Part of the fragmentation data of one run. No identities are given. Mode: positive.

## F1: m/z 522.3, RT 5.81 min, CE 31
High (>40%): 288.9	505.0 | Mid (10-40%): 216.7	360.9	432.9	503.5	522.6 | Low (<10%): 215.8	288.3	360.2	432.1	460.9	461.9	489.4	490.4	491.4	504.3

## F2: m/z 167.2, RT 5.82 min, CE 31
High (>40%): 134.9 | Low (<10%): 152.9

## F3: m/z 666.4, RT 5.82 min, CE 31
High (>40%): 633.5	634.8	647.5	648.7 | Mid (10-40%): 281.2	288.8	308.5	339.2	360.5	361.1	369.3	433.0	451.4	463.4	505.3	522.5	576.6	590.8	601.4	603.6	604.9	605.6	606.9	609.1	623.2	634.1	635.6	649.4

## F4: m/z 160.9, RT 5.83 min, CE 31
High (>40%): 129.0 | Low (<10%): 117.1	128.0	143.1

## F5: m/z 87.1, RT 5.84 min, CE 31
High (>40%): 55.1	69.2 | Mid (10-40%): 57.2

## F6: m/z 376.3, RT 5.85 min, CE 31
High (>40%): 359.0 | Mid (10-40%): 209.2	265.3	313.2	327.3	343.2	344.2	345.3 | Low (<10%): 135.2	173.2	175.3	257.2	264.2	295.2	305.1	314.4	315.1	316.1	317.1	325.4	328.9	330.4	331.3	341.1	347.1	349.1	357.4	376.3

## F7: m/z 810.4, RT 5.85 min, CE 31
High (>40%): 288.9	360.7	432.9	793.1 | Mid (10-40%): 288.3	504.5	505.1	551.5	552.3	576.1	576.9	649.0	721.2 | Low (<10%): 295.2	359.7	431.3	503.7	553.3	574.8	647.9	720.2	749.6	773.5	776.4	777.4	790.9	791.7	792.4

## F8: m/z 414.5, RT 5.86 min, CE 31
High (>40%): 301.1 | Mid (10-40%): 181.0	189.0	225.2	261.1	295.2	302.2	327.0	357.3	369.3	371.3	381.2	382.1	383.3	385.3	387.2	395.6	396.5	397.3 | Low (<10%): 259.7	267.5	296.7	328.4	339.2	355.0	356.5	370.2	386.3

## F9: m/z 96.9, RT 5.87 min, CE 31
High (>40%): 69.2	78.9 | Mid (10-40%): 55.3	65.1

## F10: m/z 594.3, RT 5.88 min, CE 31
High (>40%): 288.9	577.1 | Mid (10-40%): 216.7	337.2	361.0	432.8	505.0	535.3	561.3	562.4	575.3	576.4 | Low (<10%): 215.9	308.9	309.5	310.5	311.2	335.3	338.2	354.4	359.6	431.7	533.8	543.6	552.5	560.6	563.5	565.5

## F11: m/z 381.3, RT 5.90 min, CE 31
High (>40%): 339.1	349.4 | Mid (10-40%): 321.3	330.7	344.4	348.2	351.1	362.6	363.4 | Low (<10%): 108.8	177.3	214.4	224.1	251.4	252.1	269.4	281.0	285.2	288.4	293.3	305.4	308.4	319.8	329.4	334.2	345.3	354.3	367.4

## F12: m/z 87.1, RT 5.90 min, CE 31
High (>40%): 55.1	69.1 | Mid (10-40%): 57.1 | Low (<10%): 87.1

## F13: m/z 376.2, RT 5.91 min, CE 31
High (>40%): 135.1	265.4	345.2	357.3	359.2 | Mid (10-40%): 153.2	177.2	189.3	209.2	223.2	228.9	243.1	261.2	276.1	301.2	305.4	315.3	316.6	325.6	329.2	331.1	342.9	344.1	347.2	349.2	361.5	365.1	376.4

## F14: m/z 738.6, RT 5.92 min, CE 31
High (>40%): 353.3	390.5	679.7	692.6	705.5	707.7	719.6	720.7	721.5	738.6 | Mid (10-40%): 369.6	425.8	504.1	537.8	593.0	607.7	649.5	668.7	671.8	681.6	691.2	695.4	702.1	706.2	707.0	709.0	724.1	725.8

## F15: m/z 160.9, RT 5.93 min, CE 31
High (>40%): 129.0 | Low (<10%): 117.1	143.0

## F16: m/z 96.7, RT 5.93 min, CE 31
High (>40%): 55.3	68.9 | Mid (10-40%): 67.0	79.3

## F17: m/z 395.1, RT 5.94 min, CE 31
High (>40%): 153.1 | Mid (10-40%): 152.1	264.9	362.2	363.1	377.4 | Low (<10%): 149.5	264.0	281.1	282.8	308.2	309.2	311.3	319.1	321.5	323.3	335.3	348.7	349.5	350.7	351.4	360.9	364.5	365.3	375.0	378.9	395.4

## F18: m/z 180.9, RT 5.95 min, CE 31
High (>40%): 133.2	134.1 | Mid (10-40%): 135.1	149.0	163.1 | Low (<10%): 116.1	132.2	138.1	148.0	151.0	161.0	162.0	164.2

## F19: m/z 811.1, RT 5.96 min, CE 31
High (>40%): 417.3

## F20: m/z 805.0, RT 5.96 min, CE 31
High (>40%): 321.0	409.1	519.3	559.1	607.8	725.3	746.4	758.8	762.3	770.6	772.7	774.4	782.8	785.3	786.5	787.3	794.8 | Mid (10-40%): 448.9	478.1	502.4	515.2	516.9	567.3	681.9	684.8	703.4	771.5	790.8

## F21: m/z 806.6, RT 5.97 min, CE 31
High (>40%): 576.2	661.8	733.3	744.9	759.3	761.7	773.3	787.7	788.7	789.7 | Mid (10-40%): 478.0	512.8	515.9	523.6	535.0	539.2	544.1	610.2	625.9	660.5	717.0	734.8	738.8	746.0	749.1	775.0	779.3	786.9

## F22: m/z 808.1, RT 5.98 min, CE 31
High (>40%): 616.2	655.4	662.4	673.3	712.9	747.3	789.7	790.6 | Mid (10-40%): 264.3	432.5	512.2	542.9	561.8	583.8	601.4	611.1	656.6	702.6	735.5	743.2	767.1	775.4	780.8	783.5	788.7	791.5	798.7	806.3

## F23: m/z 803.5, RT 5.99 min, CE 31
High (>40%): 605.3	757.4	785.1 | Mid (10-40%): 407.9	447.4	483.0	504.8	567.2	588.1	606.4	638.9	641.2	642.2	643.7	658.7	660.8	674.6	679.1	711.0	727.5	728.8	747.3	770.4	771.5	772.1	787.6	792.8	803.1

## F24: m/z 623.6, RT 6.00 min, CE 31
High (>40%): 426.3 | Mid (10-40%): 370.1 | Low (<10%): 314.0	370.7	424.5	425.7	475.2	515.0	587.2

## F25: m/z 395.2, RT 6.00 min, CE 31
High (>40%): 153.1 | Mid (10-40%): 264.8 | Low (<10%): 152.3	263.9

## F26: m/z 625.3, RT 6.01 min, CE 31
High (>40%): 426.5	427.3	428.2 | Mid (10-40%): 370.4	371.3 | Low (<10%): 314.3	315.2	316.1	372.3	477.2	587.2	588.3	589.3

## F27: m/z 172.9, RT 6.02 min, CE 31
High (>40%): 141.1

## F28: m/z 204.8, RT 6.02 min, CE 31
High (>40%): 160.9 | Mid (10-40%): 170.0	172.9	179.0	187.1 | Low (<10%): 158.1	159.0	162.1	163.0	172.0	176.9	188.1

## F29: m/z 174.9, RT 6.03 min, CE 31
High (>40%): 143.1

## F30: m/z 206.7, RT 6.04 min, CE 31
High (>40%): 163.0	173.9	175.1	177.1	179.2 | Mid (10-40%): 149.1	151.1	161.2	162.1	165.1	178.1	188.2	189.2	191.1	192.1	195.1 | Low (<10%): 89.2	96.9	100.1	123.2	133.1	135.1	147.0	160.4	164.2	180.1	190.1	193.0

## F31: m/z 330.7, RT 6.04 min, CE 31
High (>40%): 298.1	298.8 | Low (<10%): 297.3	315.8	316.6

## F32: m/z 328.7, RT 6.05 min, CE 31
High (>40%): 296.7 | Low (<10%): 313.9	314.6

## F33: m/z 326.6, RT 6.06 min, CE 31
High (>40%): 294.7 | Low (<10%): 312.6

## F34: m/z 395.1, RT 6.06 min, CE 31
High (>40%): 153.0 | Mid (10-40%): 264.9 | Low (<10%): 264.2	364.8

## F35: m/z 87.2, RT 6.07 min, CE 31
High (>40%): 55.1	69.1 | Low (<10%): 57.1	87.2

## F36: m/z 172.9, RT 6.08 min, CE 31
High (>40%): 141.0

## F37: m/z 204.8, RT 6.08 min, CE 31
High (>40%): 161.0	187.1 | Mid (10-40%): 170.0	171.9	179.0	186.1 | Low (<10%): 149.1	158.0	159.1	160.0	162.1	163.1	169.1	173.0	176.1	177.0	187.9	205.0

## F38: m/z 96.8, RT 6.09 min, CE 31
High (>40%): 55.1	79.3 | Mid (10-40%): 69.0

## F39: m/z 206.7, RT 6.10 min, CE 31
High (>40%): 173.9 | Mid (10-40%): 188.1	189.1	191.2 | Low (<10%): 151.1	160.0	161.1	162.0	163.1	171.1	175.0	177.1	179.1	191.9

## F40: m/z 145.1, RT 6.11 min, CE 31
High (>40%): 85.1 | Mid (10-40%): 101.1	127.1 | Low (<10%): 86.1	100.0	103.2

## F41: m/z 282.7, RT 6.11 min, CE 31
High (>40%): 250.0	251.1	264.4	265.1 | Mid (10-40%): 153.1	177.1	207.0	210.3	223.1	225.1	236.2	237.1	238.1	239.0	247.3	253.0	266.1	267.0	267.9	268.9 | Low (<10%): 163.3	195.2	211.1	227.3	233.2	241.3	246.5	255.1

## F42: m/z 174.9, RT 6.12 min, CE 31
High (>40%): 143.0

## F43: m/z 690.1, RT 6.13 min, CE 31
High (>40%): 423.3	656.7	657.4	671.6	672.6 | Mid (10-40%): 320.4	321.4	370.3	405.3	421.4	422.3	440.3	441.2	630.1	632.9	639.4	643.1	644.4	645.3	647.6	653.5	658.4	659.5	670.8	673.4	674.4	680.0	681.4

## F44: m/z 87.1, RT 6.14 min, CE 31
High (>40%): 55.1	69.1 | Low (<10%): 56.2	57.2	59.2

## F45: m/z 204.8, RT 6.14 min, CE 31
High (>40%): 160.9	187.1 | Mid (10-40%): 169.2	170.1	179.1	186.1 | Low (<10%): 145.1	149.1	158.1	159.1	162.0	163.1	172.0	172.9	176.2	177.0

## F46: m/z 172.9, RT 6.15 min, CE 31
High (>40%): 141.1

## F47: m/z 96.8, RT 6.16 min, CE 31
High (>40%): 55.0	69.0	79.2 | Mid (10-40%): 67.0	68.1	97.1

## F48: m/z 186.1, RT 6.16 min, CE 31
High (>40%): 110.1	167.1	169.0 | Mid (10-40%): 111.2	139.2	141.0	143.1	153.0	154.0	157.0	168.1 | Low (<10%): 109.1	121.0	123.2	125.1	126.1	127.1	135.1	140.1	142.0	144.2	149.2	151.1	155.0	156.0	158.0	159.1	170.1

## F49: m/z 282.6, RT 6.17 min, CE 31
High (>40%): 153.0	250.0	251.0	264.2	265.0 | Mid (10-40%): 177.1	223.1	225.1	236.1	237.1	238.2	239.0	247.2	253.0	266.0	267.8 | Low (<10%): 134.2	207.1	210.1	211.2	219.9	221.1	222.3	249.3	254.0	255.0	267.0	269.1

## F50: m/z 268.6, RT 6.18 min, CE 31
High (>40%): 222.1	223.0	224.9	235.9	237.0	251.1 | Mid (10-40%): 137.1	181.9	191.1	208.2	209.1	213.0	218.9	224.0	226.0	233.1	237.9	238.9	240.0	241.1	249.9	253.5 | Low (<10%): 185.1	195.2	196.9	211.2	234.9	254.2

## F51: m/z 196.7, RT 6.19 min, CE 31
High (>40%): 164.0	167.0	178.0	179.1 | Mid (10-40%): 165.0	183.0 | Low (<10%): 85.0	109.1	119.3	121.1	137.1	139.1	141.2	150.2	151.2	152.2	153.1	154.1	161.2	168.1	169.1	180.2	182.1	187.7	197.1

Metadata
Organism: Rattus norvegicus
Acquired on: Thermo Q Exactive Orbitrap
Method: positive mode, reversed phase C18-PFP
Material: brain tissue
Sample: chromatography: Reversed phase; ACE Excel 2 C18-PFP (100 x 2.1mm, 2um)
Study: Cocaine administration and withdrawal
